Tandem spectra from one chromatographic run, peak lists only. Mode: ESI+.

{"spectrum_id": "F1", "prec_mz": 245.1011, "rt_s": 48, "mass_to_charge": [81.0349, 86.0901, 87.0320, 101.0067, 109.0659, 111.0804, 111.9695, 118.9394, 128.1059, 128.9892, 130.0708, 143.0084, 155.0030, 158.0124, 163.0297, 169.0921, 172.0050, 172.7930, 173.0100, 181.0427, 182.1171, 188.0732, 188.0968, 191.0265, 199.0095, 200.0112, 200.1328, 201.1732, 208.0827, 209.1454, 212.0744, 222.1135, 228.1155, 230.1375, 237.0075, 245.1019], "y": [10, 11, 30, 14, 18, 23, 10, 5, 15, 8, 10, 9, 9, 11, 8, 10, 9, 7, 11, 6, 9, 9, 9, 11, 8, 11, 22, 13, 9, 6, 13, 6, 9, 9, 10, 100]}

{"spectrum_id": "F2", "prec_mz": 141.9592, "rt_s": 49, "mass_to_charge": [77.0412, 81.0550, 83.0175, 83.0457, 83.9545, 84.0794, 84.9596, 86.0580, 87.0636, 90.9469, 95.0474, 97.0629, 97.1000, 97.9698, 98.0583, 99.0820, 100.0743, 102.8784, 102.9459, 102.9722, 109.0208, 113.9625, 115.0060, 123.0509, 124.0773, 125.0575, 125.9882, 126.0597, 127.0406, 128.0082, 130.9666, 131.9753, 131.9950, 139.9914], "y": [8, 7, 8, 6, 6, 7, 100, 22, 9, 8, 5, 6, 5, 49, 9, 4, 16, 8, 8, 8, 8, 54, 7, 7, 5, 5, 7, 8, 8, 11, 6, 20, 10, 7]}

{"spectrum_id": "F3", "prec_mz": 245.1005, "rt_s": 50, "mass_to_charge": [113.0584, 120.0789, 122.1042, 129.0221, 144.1005, 145.9145, 150.9790, 155.0040, 158.0082, 159.9703, 160.9713, 165.0147, 167.1308, 170.9976, 182.1226, 191.0269, 197.9988, 200.1308, 203.0429, 216.0354, 218.0401, 222.9607, 226.9825, 228.1281, 230.1507, 245.1027], "y": [12, 12, 17, 13, 10, 14, 13, 26, 13, 12, 12, 15, 12, 12, 14, 28, 12, 43, 11, 7, 10, 13, 21, 11, 14, 100]}

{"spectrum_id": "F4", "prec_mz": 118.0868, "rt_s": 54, "mass_to_charge": [102.0562, 118.0866], "y": [5, 100]}

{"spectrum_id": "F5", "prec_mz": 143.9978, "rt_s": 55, "mass_to_charge": [81.0713, 83.0208, 84.9587, 86.0932, 99.0440, 100.9920, 102.9691, 112.1395, 117.9761, 119.0027, 120.9799, 125.9787, 127.1125, 133.0369, 143.9997], "y": [6, 21, 100, 9, 18, 8, 16, 11, 8, 9, 8, 10, 10, 12, 14]}

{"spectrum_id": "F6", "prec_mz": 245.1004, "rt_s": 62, "mass_to_charge": [84.9609, 86.0249, 112.9700, 113.9633, 115.0365, 115.9770, 119.9466, 120.0822, 127.0099, 128.9284, 131.0614, 134.9752, 139.0320, 151.9942, 160.9674, 165.1288, 182.9476, 185.9845, 186.9890, 188.0926, 204.9868, 211.1314, 221.0336, 221.9763, 229.1163, 245.1027], "y": [9, 11, 16, 12, 12, 10, 12, 26, 13, 10, 10, 16, 14, 13, 12, 12, 6, 12, 11, 12, 11, 10, 10, 11, 15, 100]}

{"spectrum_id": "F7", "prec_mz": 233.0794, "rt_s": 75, "mass_to_charge": [82.0718, 84.9616, 86.0594, 86.0944, 100.9705, 100.9908, 102.9712, 105.0318, 110.0941, 113.9646, 125.9912, 128.9868, 131.9712, 132.1076, 136.9526, 143.1280, 144.0020, 144.9537, 145.0096, 162.0089, 162.9711, 172.0946, 180.9835, 181.0384, 186.1493, 187.1457, 189.9837, 190.9625, 193.0009, 207.0016, 208.9803, 209.0228, 211.0191, 214.1015, 214.1436, 233.0793], "y": [4, 13, 3, 14, 15, 6, 5, 4, 4, 4, 9, 5, 5, 7, 4, 5, 5, 12, 3, 9, 32, 5, 5, 10, 5, 8, 4, 10, 3, 4, 9, 4, 4, 4, 7, 100]}

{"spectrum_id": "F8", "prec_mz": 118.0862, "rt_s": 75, "mass_to_charge": [76.9790, 80.9452, 82.9397, 100.9111, 101.0567, 115.9683, 118.0881], "y": [9, 8, 7, 5, 10, 7, 100]}

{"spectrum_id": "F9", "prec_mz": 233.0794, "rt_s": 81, "mass_to_charge": [84.9609, 86.0963, 88.9693, 105.0381, 113.9618, 118.9868, 118.9995, 125.9862, 132.1017, 136.1484, 143.9946, 144.9619, 145.0189, 148.9651, 148.9894, 155.9724, 157.9735, 159.9641, 161.0589, 162.0082, 162.9687, 163.0267, 169.9336, 174.9894, 181.0437, 182.9704, 187.1405, 188.1487, 193.0050, 205.9935, 208.9850, 210.9752, 211.0131, 215.1131, 216.1481, 233.0809], "y": [40, 6, 5, 5, 5, 5, 5, 18, 27, 5, 11, 8, 5, 5, 5, 5, 6, 5, 5, 12, 19, 11, 6, 9, 8, 5, 20, 7, 14, 5, 7, 6, 8, 5, 6, 100]}

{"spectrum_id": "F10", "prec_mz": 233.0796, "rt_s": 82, "mass_to_charge": [84.9612, 86.0963, 95.0834, 98.9800, 99.9398, 100.9719, 102.9719, 125.9881, 126.0551, 128.9827, 131.9694, 133.1047, 141.1456, 143.0036, 143.9994, 144.9587, 145.9599, 156.9643, 162.9696, 163.0062, 163.0335, 163.9814, 174.9740, 181.0424, 183.0157, 187.1474, 188.1543, 192.9489, 193.0023, 193.0797, 199.9805, 208.9780, 214.1449, 215.1374, 225.0330, 233.0807], "y": [31, 12, 4, 5, 3, 10, 4, 17, 3, 5, 4, 10, 4, 5, 4, 15, 8, 4, 15, 8, 10, 3, 5, 7, 7, 21, 5, 4, 9, 3, 4, 10, 9, 8, 5, 100]}

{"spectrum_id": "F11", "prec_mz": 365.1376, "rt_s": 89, "mass_to_charge": [116.0673, 118.0652, 127.0451, 134.0925, 137.0269, 137.9776, 166.1200, 168.0692, 180.8850, 186.9722, 194.9408, 202.0766, 203.0255, 210.9654, 215.0213, 215.1127, 235.1477, 241.9797, 248.1468, 260.9650, 280.3371, 281.1587, 281.3225, 284.1247, 285.2169, 290.9910, 293.2308, 293.7336, 294.7154, 308.0171, 311.1676, 321.0872, 329.1718, 347.0509, 365.1346], "y": [4, 6, 8, 8, 7, 5, 6, 7, 5, 9, 4, 5, 6, 8, 12, 7, 7, 8, 13, 8, 8, 17, 7, 5, 5, 8, 7, 5, 8, 7, 5, 8, 31, 7, 100]}

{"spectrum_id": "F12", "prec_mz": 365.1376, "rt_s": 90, "mass_to_charge": [81.0734, 128.1080, 144.9176, 163.9824, 166.9722, 168.0645, 170.1760, 185.8823, 191.0821, 197.0245, 201.1313, 206.9844, 216.0739, 216.9819, 229.0707, 238.0782, 242.9964, 253.1314, 256.1182, 261.9470, 273.0581, 281.0449, 281.1544, 282.1537, 293.1479, 293.8889, 298.8921, 302.0700, 311.1626, 329.1760, 330.1273, 330.1830, 333.2988, 337.2051, 338.9698, 365.1397], "y": [8, 3, 4, 4, 6, 3, 4, 4, 4, 3, 4, 5, 5, 4, 3, 4, 4, 6, 5, 5, 6, 7, 16, 6, 3, 4, 3, 3, 14, 7, 5, 6, 3, 4, 4, 100]}

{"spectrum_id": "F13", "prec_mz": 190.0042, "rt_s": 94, "mass_to_charge": [84.9603, 89.0262, 102.9706, 103.0445, 125.9858, 130.0619, 132.0004, 132.1066, 134.9422, 143.9939, 144.9575, 144.9876, 147.0279, 148.9351, 160.9798, 163.0286, 163.9740, 166.9593, 168.0412, 173.1337, 179.0244, 182.9708], "y": [100, 8, 15, 12, 29, 9, 7, 20, 10, 17, 30, 8, 9, 5, 8, 8, 10, 7, 10, 8, 6, 13]}

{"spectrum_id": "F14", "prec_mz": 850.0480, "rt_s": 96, "mass_to_charge": [175.9955, 228.9097, 233.0801, 245.9341, 247.0021, 249.9037, 319.9464, 320.9390, 332.9607, 350.9864, 415.9753, 451.9685, 455.9030, 523.9728, 543.9728, 638.9774, 675.9780, 676.9894, 680.9501, 694.0065, 712.8928, 808.0024, 809.0089], "y": [7, 8, 4, 7, 4, 5, 6, 6, 6, 5, 4, 4, 4, 6, 5, 5, 19, 5, 4, 6, 4, 100, 14]}

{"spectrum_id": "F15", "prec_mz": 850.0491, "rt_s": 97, "mass_to_charge": [132.9856, 161.0134, 164.9539, 173.0029, 174.9590, 175.9922, 177.9051, 180.9471, 182.9763, 218.9500, 233.0736, 244.9243, 245.9384, 246.9229, 248.9222, 250.9155, 264.0102, 299.9278, 319.9173, 335.9387, 350.1295, 393.7130, 395.0836, 428.9013, 441.9609, 449.9565, 541.9720, 640.8868, 655.9662, 675.9717, 695.9891, 807.9278, 808.0049, 808.0911, 809.0019, 850.0583], "y": [5, 6, 5, 5, 4, 6, 6, 5, 6, 5, 7, 5, 15, 9, 9, 7, 5, 4, 5, 6, 6, 5, 5, 5, 5, 6, 5, 4, 7, 6, 5, 7, 100, 5, 26, 7]}

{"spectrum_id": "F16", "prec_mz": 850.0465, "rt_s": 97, "mass_to_charge": [105.0354, 111.9765, 125.9274, 163.9512, 164.9580, 166.9578, 174.9852, 175.9896, 194.9758, 225.9315, 227.9295, 228.9075, 232.9226, 245.9350, 246.9222, 247.9323, 299.9216, 308.9626, 337.9478, 340.9241, 358.9449, 378.9377, 410.7057, 417.2021, 431.9534, 501.3655, 523.9651, 561.0015, 655.9672, 657.0022, 675.9786, 724.1115, 787.9967, 808.0056, 809.0044, 850.0392], "y": [4, 5, 6, 4, 7, 5, 4, 6, 5, 5, 10, 6, 4, 22, 12, 6, 5, 5, 6, 5, 4, 5, 5, 4, 4, 4, 6, 4, 8, 5, 7, 4, 4, 100, 18, 9]}

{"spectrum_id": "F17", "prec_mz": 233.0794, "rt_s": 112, "mass_to_charge": [84.9578, 86.9937, 105.0358, 106.0369, 113.0556, 114.0630, 125.1097, 125.9877, 132.1001, 134.9744, 143.9950, 144.9598, 144.9973, 148.9750, 162.0058, 162.9706, 163.0045, 163.0282, 171.0098, 174.9954, 176.9773, 180.9793, 181.0403, 183.0088, 190.9651, 193.0166, 195.0647, 203.0290, 203.9910, 206.0320, 208.9761, 211.0124, 212.0103, 214.1445, 225.0685, 233.0807], "y": [15, 3, 3, 3, 3, 3, 4, 5, 3, 4, 3, 8, 3, 3, 2, 8, 3, 7, 4, 5, 3, 6, 8, 3, 11, 3, 3, 3, 3, 3, 12, 4, 3, 4, 3, 100]}

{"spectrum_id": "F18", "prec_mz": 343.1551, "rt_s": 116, "mass_to_charge": [86.0967, 105.0336, 106.0385, 115.0323, 120.9813, 136.9578, 146.8618, 153.0903, 163.0729, 164.9756, 171.0079, 179.0015, 182.9744, 215.0264, 221.0057, 221.0511, 222.8646, 245.0132, 250.9866, 252.0178, 267.0591, 275.1548, 301.0482, 313.0624, 341.2821], "y": [18, 100, 12, 11, 5, 15, 10, 12, 95, 11, 11, 6, 14, 14, 7, 9, 12, 9, 9, 6, 13, 17, 12, 7, 19]}

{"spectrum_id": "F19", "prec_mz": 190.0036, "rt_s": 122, "mass_to_charge": [84.9603, 86.9933, 90.9457, 97.9689, 98.9876, 105.0042, 108.9568, 110.0413, 111.0798, 116.9663, 120.9674, 121.0363, 121.0662, 125.9842, 130.9969, 132.1009, 132.9733, 136.9524, 137.0189, 143.9978, 149.0055, 149.9611, 152.9826, 154.9625, 155.1146, 156.0415, 161.9577, 162.0093, 162.9705, 163.0307, 163.0576, 169.0443, 173.1190, 180.9672, 181.0349, 183.0131], "y": [100, 11, 5, 16, 7, 11, 9, 7, 5, 10, 6, 6, 6, 5, 7, 10, 5, 7, 7, 6, 9, 5, 6, 5, 7, 7, 6, 22, 37, 7, 6, 6, 8, 6, 6, 6]}

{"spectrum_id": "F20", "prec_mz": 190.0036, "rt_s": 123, "mass_to_charge": [84.9593, 90.9038, 97.9914, 99.0158, 101.0412, 102.9732, 105.0356, 113.9621, 116.9608, 118.9458, 119.1003, 120.0270, 120.9654, 125.9894, 127.9864, 130.0464, 131.0671, 132.9029, 134.9711, 143.0053, 144.9571, 144.9934, 146.9974, 155.1027, 157.0289, 161.0121, 162.9706, 171.0916, 172.9518, 173.0461, 175.0967, 179.0016, 180.9781, 181.0072, 181.0390, 181.0558], "y": [100, 7, 6, 7, 9, 12, 21, 8, 8, 9, 10, 8, 7, 17, 12, 8, 9, 6, 11, 6, 14, 9, 9, 15, 8, 6, 33, 8, 6, 8, 9, 6, 6, 8, 7, 9]}

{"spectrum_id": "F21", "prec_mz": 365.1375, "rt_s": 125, "mass_to_charge": [85.0271, 105.0326, 116.9653, 150.0529, 153.1084, 163.0309, 164.9774, 170.0872, 173.1364, 176.9384, 177.0060, 185.0396, 200.8144, 210.1129, 215.0286, 219.1050, 235.9335, 237.0721, 243.1057, 256.9591, 258.1389, 261.1202, 263.1300, 266.1008, 274.8946, 281.1529, 294.9184, 296.9133, 298.9462, 303.1145, 318.0963, 329.1726, 345.3528, 357.2365, 359.2389, 365.1345], "y": [7, 6, 5, 6, 8, 7, 5, 7, 8, 9, 4, 7, 4, 9, 5, 5, 10, 4, 5, 4, 5, 8, 4, 7, 4, 9, 8, 7, 4, 6, 5, 12, 4, 6, 5, 100]}

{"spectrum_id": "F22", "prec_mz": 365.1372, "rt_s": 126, "mass_to_charge": [98.0597, 107.0744, 110.0597, 123.0130, 126.0584, 131.0021, 132.1047, 156.9549, 157.0222, 157.1382, 164.1055, 171.9875, 172.0993, 188.0944, 189.0469, 195.0503, 211.0148, 218.9288, 221.9658, 235.1472, 247.0378, 249.1276, 255.0378, 281.1463, 289.0391, 294.8913, 295.1016, 301.1368, 303.7347, 311.1585, 323.0892, 324.8043, 329.1702, 346.1512, 357.2081, 365.1341], "y": [9, 8, 6, 6, 6, 8, 13, 6, 8, 14, 7, 6, 7, 8, 15, 11, 6, 8, 9, 8, 7, 10, 7, 7, 11, 9, 9, 8, 5, 9, 5, 5, 17, 8, 15, 100]}

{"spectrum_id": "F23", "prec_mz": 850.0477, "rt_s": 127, "mass_to_charge": [89.0024, 99.9940, 153.0018, 153.9870, 175.9900, 183.0304, 183.9577, 198.9636, 210.9195, 212.9167, 225.9275, 227.9267, 229.9147, 233.9854, 245.9359, 246.9196, 248.9272, 261.0006, 266.9328, 273.9694, 299.9543, 368.8853, 451.9564, 520.9760, 534.1082, 543.9573, 564.9505, 635.9782, 655.9772, 675.9385, 675.9765, 676.9724, 693.9902, 808.0040, 808.3434, 809.0095], "y": [5, 5, 7, 5, 15, 5, 5, 5, 5, 8, 5, 5, 5, 6, 12, 12, 11, 6, 6, 5, 7, 5, 9, 5, 6, 6, 5, 6, 7, 7, 18, 8, 5, 100, 6, 39]}

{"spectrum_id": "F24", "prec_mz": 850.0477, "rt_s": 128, "mass_to_charge": [121.9970, 130.8862, 162.0005, 167.9404, 175.9886, 185.9569, 197.0059, 212.9194, 213.9713, 226.9331, 227.9225, 230.9304, 236.9577, 245.9379, 248.9218, 260.0866, 292.9170, 297.9379, 299.9313, 343.7415, 359.9465, 368.0009, 387.7344, 421.0095, 543.9559, 563.9809, 578.8333, 635.9868, 655.9755, 658.8484, 675.9720, 676.0353, 695.9765, 807.9983, 809.0031, 850.0454], "y": [6, 8, 5, 7, 7, 10, 6, 5, 7, 5, 6, 7, 8, 16, 7, 6, 5, 5, 10, 5, 10, 5, 5, 7, 7, 5, 5, 6, 7, 7, 26, 5, 6, 100, 14, 22]}

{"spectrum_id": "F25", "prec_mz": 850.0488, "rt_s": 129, "mass_to_charge": [83.0179, 149.9486, 165.9432, 167.9406, 175.9873, 186.9567, 227.9254, 228.9142, 233.0734, 233.9001, 245.9319, 246.9200, 248.9136, 249.9034, 263.9050, 268.9212, 320.9145, 339.9415, 368.9905, 421.9973, 452.0004, 482.3251, 563.9792, 583.9798, 595.8636, 612.6163, 622.5059, 655.9904, 664.1154, 675.9890, 691.5107, 708.4754, 758.8240, 808.0020, 809.0092, 850.0446], "y": [4, 7, 5, 10, 13, 5, 18, 6, 5, 5, 7, 5, 11, 6, 5, 7, 8, 15, 7, 5, 5, 6, 9, 14, 5, 6, 5, 6, 5, 20, 6, 5, 5, 100, 23, 22]}

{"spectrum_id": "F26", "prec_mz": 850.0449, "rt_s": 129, "mass_to_charge": [176.9958, 201.9677, 212.9133, 225.9305, 227.0018, 227.9251, 233.0777, 245.9369, 250.9082, 256.9630, 264.9976, 299.9232, 320.9216, 337.9402, 411.9347, 440.9724, 451.9543, 563.9662, 564.9742, 655.9717, 675.9182, 675.9714, 676.0068, 691.2835, 694.0079, 700.3625, 705.4025, 807.9994, 809.0134, 850.0491], "y": [6, 4, 7, 7, 4, 6, 4, 11, 6, 8, 5, 6, 7, 4, 6, 4, 7, 6, 4, 6, 5, 9, 6, 4, 5, 5, 5, 100, 12, 15]}

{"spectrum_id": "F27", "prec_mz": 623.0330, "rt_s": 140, "mass_to_charge": [75.0090, 131.9580, 164.9609, 165.9512, 185.9477, 212.9179, 220.8587, 221.9356, 225.9295, 227.9279, 228.9055, 229.9212, 239.9490, 241.9436, 243.9398, 245.9358, 246.9232, 247.9344, 267.7668, 269.9381, 287.9502, 289.9461, 309.9575, 331.9630, 332.9405, 337.1070, 371.9691, 391.9780, 393.9741, 413.9643, 455.9927, 476.0025, 477.9970, 540.0034, 558.0278, 623.0286], "y": [30, 44, 38, 26, 47, 42, 30, 31, 35, 30, 55, 31, 28, 65, 56, 98, 49, 84, 29, 60, 76, 52, 31, 54, 25, 26, 33, 34, 58, 37, 31, 54, 30, 41, 35, 100]}

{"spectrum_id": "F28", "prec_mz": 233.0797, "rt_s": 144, "mass_to_charge": [84.9599, 86.0953, 88.1023, 100.9708, 105.0329, 113.9624, 118.9619, 120.9818, 125.1178, 129.9891, 131.9682, 144.0001, 144.9591, 153.0171, 156.9754, 160.9919, 161.0119, 162.9756, 163.0058, 167.9711, 175.0183, 177.1141, 179.0037, 179.1859, 181.0394, 181.0880, 183.9936, 190.9664, 191.9709, 192.0122, 192.9818, 205.0390, 207.0286, 209.0131, 217.1414, 233.0817], "y": [21, 5, 5, 9, 8, 4, 4, 4, 4, 5, 6, 16, 12, 5, 6, 4, 6, 7, 7, 4, 4, 6, 6, 5, 5, 4, 5, 5, 4, 4, 4, 4, 5, 5, 5, 100]}

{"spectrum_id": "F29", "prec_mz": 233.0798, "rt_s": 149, "mass_to_charge": [84.9589, 85.0299, 86.0945, 87.1015, 91.0528, 98.9833, 100.9873, 130.0860, 133.1071, 135.0768, 138.1325, 139.0090, 145.9326, 147.0157, 147.9463, 162.0070, 162.9698, 163.0310, 167.8607, 170.1406, 171.0339, 173.0766, 181.0378, 181.0654, 181.0893, 184.0848, 185.9870, 196.9920, 197.1007, 207.0283, 208.9572, 214.1481, 214.1716, 233.0795], "y": [16, 13, 35, 21, 6, 9, 9, 9, 9, 5, 9, 9, 6, 8, 7, 11, 10, 8, 10, 7, 5, 9, 7, 9, 18, 8, 7, 6, 10, 8, 11, 11, 7, 100]}

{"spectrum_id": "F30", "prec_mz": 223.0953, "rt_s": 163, "mass_to_charge": [80.0517, 81.0333, 81.0716, 91.0545, 94.0657, 96.0445, 98.9732, 108.0828, 109.0728, 111.9705, 113.0594, 115.0584, 116.0263, 119.0726, 122.0725, 123.0813, 131.0850, 134.0991, 135.1038, 136.0807, 142.0860, 143.0812, 148.0993, 151.0071, 153.9611, 159.0910, 162.1264, 169.1207, 177.0632, 182.1212, 187.1360, 201.0444, 203.0743, 207.0285, 207.1483, 223.0964], "y": [5, 5, 5, 4, 4, 4, 5, 11, 6, 6, 5, 5, 6, 5, 5, 7, 5, 11, 5, 12, 5, 5, 6, 5, 5, 7, 11, 5, 8, 5, 5, 7, 7, 5, 6, 100]}

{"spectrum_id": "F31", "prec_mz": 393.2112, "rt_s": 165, "mass_to_charge": [86.0960, 122.0595, 130.0700, 140.1059, 149.0934, 178.1253, 180.1393, 196.1350, 209.0789, 214.1444, 234.1145, 245.1857, 278.1645, 337.2140, 338.2156, 355.2229, 359.1562, 373.2346, 374.2156, 393.2098], "y": [11, 4, 4, 8, 4, 12, 26, 13, 23, 24, 4, 7, 5, 100, 21, 24, 6, 19, 4, 87]}

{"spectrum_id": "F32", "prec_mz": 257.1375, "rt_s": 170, "mass_to_charge": [77.0075, 84.0439, 86.0971, 95.0462, 96.0823, 98.9733, 102.0408, 108.0236, 111.0471, 113.1162, 114.0332, 127.0420, 132.0188, 152.0292, 161.1011, 168.0554, 169.0842, 172.9516, 179.0075, 182.0730, 182.1895, 182.9910, 187.1122, 189.0146, 202.0806, 205.1845, 210.1940, 212.0119, 214.1322, 223.1372, 226.1106, 229.0763, 243.0296, 249.0683, 250.0677, 257.1367], "y": [20, 18, 20, 19, 24, 18, 19, 18, 20, 26, 27, 27, 19, 28, 39, 35, 20, 20, 27, 22, 23, 19, 29, 27, 42, 21, 25, 27, 20, 29, 24, 28, 23, 41, 19, 100]}

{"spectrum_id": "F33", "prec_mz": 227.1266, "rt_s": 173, "mass_to_charge": [79.0544, 84.9606, 93.0681, 99.0438, 105.0694, 116.9752, 121.0301, 123.0790, 126.9660, 127.9633, 129.0361, 130.9828, 133.0695, 133.1022, 137.0351, 137.0589, 140.0719, 141.0543, 143.0712, 149.0618, 155.0727, 155.0972, 159.0654, 163.1138, 167.0746, 168.0815, 169.0893, 170.0711, 173.0778, 191.0292, 193.0838, 208.1343, 209.1545, 210.0804, 210.1535, 227.1280], "y": [7, 13, 8, 7, 12, 6, 12, 14, 7, 7, 7, 6, 9, 6, 6, 10, 8, 7, 6, 16, 14, 8, 9, 6, 7, 8, 15, 6, 7, 6, 6, 9, 21, 11, 8, 100]}

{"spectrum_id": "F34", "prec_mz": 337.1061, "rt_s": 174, "mass_to_charge": [75.0369, 86.0961, 93.0725, 97.0673, 100.9947, 108.9990, 120.0835, 121.0683, 125.0951, 131.0858, 133.0874, 137.1015, 139.0401, 139.1227, 150.1321, 151.0785, 153.0395, 155.0739, 156.0660, 163.1118, 165.0942, 177.1330, 180.0752, 181.1281, 194.0791, 215.1127, 231.0914, 247.0903, 253.1932, 255.1141, 268.0882, 290.1754, 319.1344, 335.1533, 335.1916, 337.1086], "y": [4, 6, 7, 11, 5, 5, 8, 10, 5, 5, 15, 6, 5, 8, 6, 11, 4, 4, 5, 5, 5, 4, 6, 5, 6, 10, 10, 8, 6, 6, 7, 5, 5, 6, 8, 100]}

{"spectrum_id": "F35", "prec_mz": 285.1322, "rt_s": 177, "mass_to_charge": [86.0977, 95.0845, 99.0443, 108.0634, 113.9981, 116.0727, 121.0647, 127.0754, 128.0675, 130.0647, 137.0977, 139.1034, 140.0550, 142.0654, 145.1039, 147.1231, 154.1212, 161.1366, 170.0620, 179.0440, 200.1416, 206.1658, 208.1358, 215.0960, 225.1165, 233.0678, 242.1445, 242.1733, 252.1694, 257.1612, 265.1920, 268.1899, 279.1119, 283.1558, 283.2034, 285.1340], "y": [6, 12, 20, 7, 7, 18, 9, 9, 10, 9, 9, 7, 6, 6, 11, 7, 11, 6, 10, 7, 6, 10, 7, 9, 11, 9, 8, 9, 12, 7, 9, 10, 7, 7, 15, 100]}

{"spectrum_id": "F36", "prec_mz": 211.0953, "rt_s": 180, "mass_to_charge": [80.0512, 81.0700, 83.0463, 94.0720, 95.0484, 105.0347, 106.0362, 109.0643, 109.0993, 111.0785, 112.0464, 113.0566, 119.0830, 122.0591, 124.1097, 134.0631, 136.1206, 138.0721, 141.1689, 143.0899, 146.1116, 149.0617, 162.0127, 164.9869, 166.0547, 174.0468, 174.1101, 175.1127, 176.0792, 180.1044, 189.1095, 192.0504, 194.1089, 194.8773, 195.1056, 211.0965], "y": [3, 4, 4, 5, 4, 45, 8, 5, 5, 4, 4, 5, 5, 3, 6, 5, 5, 4, 4, 4, 5, 45, 6, 4, 4, 4, 5, 7, 5, 4, 4, 4, 3, 5, 8, 100]}

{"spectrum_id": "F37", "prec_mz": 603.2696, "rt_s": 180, "mass_to_charge": [153.0230, 171.0327, 191.0384, 209.0498, 227.0609, 245.0713, 246.0759, 263.0819, 415.1658, 416.1707, 433.1751], "y": [9, 7, 4, 15, 39, 59, 5, 49, 100, 18, 6]}

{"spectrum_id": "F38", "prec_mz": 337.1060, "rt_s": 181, "mass_to_charge": [86.0306, 105.0703, 115.0743, 120.0793, 121.0814, 122.0762, 125.0587, 130.0608, 132.0821, 135.0837, 149.0543, 161.0962, 164.0723, 165.0394, 166.0879, 174.1073, 197.0485, 204.0466, 224.0956, 225.1644, 241.0822, 253.1324, 256.1174, 257.0459, 261.0453, 263.0699, 283.1511, 289.1153, 293.1725, 318.2153, 321.2120, 327.1745, 335.1196, 335.1859, 335.2403, 337.1063], "y": [4, 7, 5, 9, 5, 4, 5, 4, 9, 4, 5, 7, 11, 5, 4, 4, 4, 8, 4, 7, 4, 4, 4, 6, 5, 7, 4, 5, 5, 7, 11, 4, 17, 48, 7, 100]}

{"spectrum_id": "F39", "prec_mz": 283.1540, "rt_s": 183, "mass_to_charge": [85.0313, 87.0459, 97.0669, 98.0611, 101.0608, 103.0527, 114.1273, 125.0970, 134.9707, 139.0769, 141.0604, 163.1114, 164.1225, 165.0882, 166.0813, 167.0347, 168.0793, 168.1040, 170.0971, 181.0657, 199.1493, 210.0218, 211.1026, 216.1201, 221.0615, 223.1337, 228.1089, 231.0849, 238.0704, 245.0917, 248.1488, 251.1274, 265.1779, 266.1552, 272.7067, 283.1516], "y": [7, 8, 8, 6, 11, 7, 12, 6, 5, 6, 5, 5, 8, 7, 10, 7, 8, 7, 15, 9, 6, 6, 8, 6, 10, 12, 5, 7, 6, 6, 6, 16, 8, 9, 7, 100]}

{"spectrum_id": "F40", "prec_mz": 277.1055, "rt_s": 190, "mass_to_charge": [95.0901, 101.0660, 103.9237, 105.0399, 121.0521, 124.0908, 131.0493, 135.1217, 147.0975, 156.0631, 162.0772, 165.0951, 165.1370, 170.1268, 173.9816, 175.0952, 178.9981, 181.0468, 183.1298, 186.0748, 194.0658, 197.0108, 199.0759, 200.0683, 204.1274, 217.1605, 218.0816, 218.9982, 219.0925, 232.1715, 243.1448, 258.1254, 260.1338, 260.1977, 261.2046, 277.1058], "y": [4, 4, 3, 3, 4, 3, 3, 3, 3, 5, 4, 3, 5, 4, 3, 3, 3, 3, 4, 3, 4, 5, 4, 4, 3, 3, 3, 3, 3, 3, 3, 3, 7, 12, 3, 100]}

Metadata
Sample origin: Homo sapiens
Instrument: maXis
Sample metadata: cesarean delivery: Yes; material: stool; treatment: antibiotic use: <6 months; clinical group: rotavirus vaccine responder; extract: 90% ethanol
Title: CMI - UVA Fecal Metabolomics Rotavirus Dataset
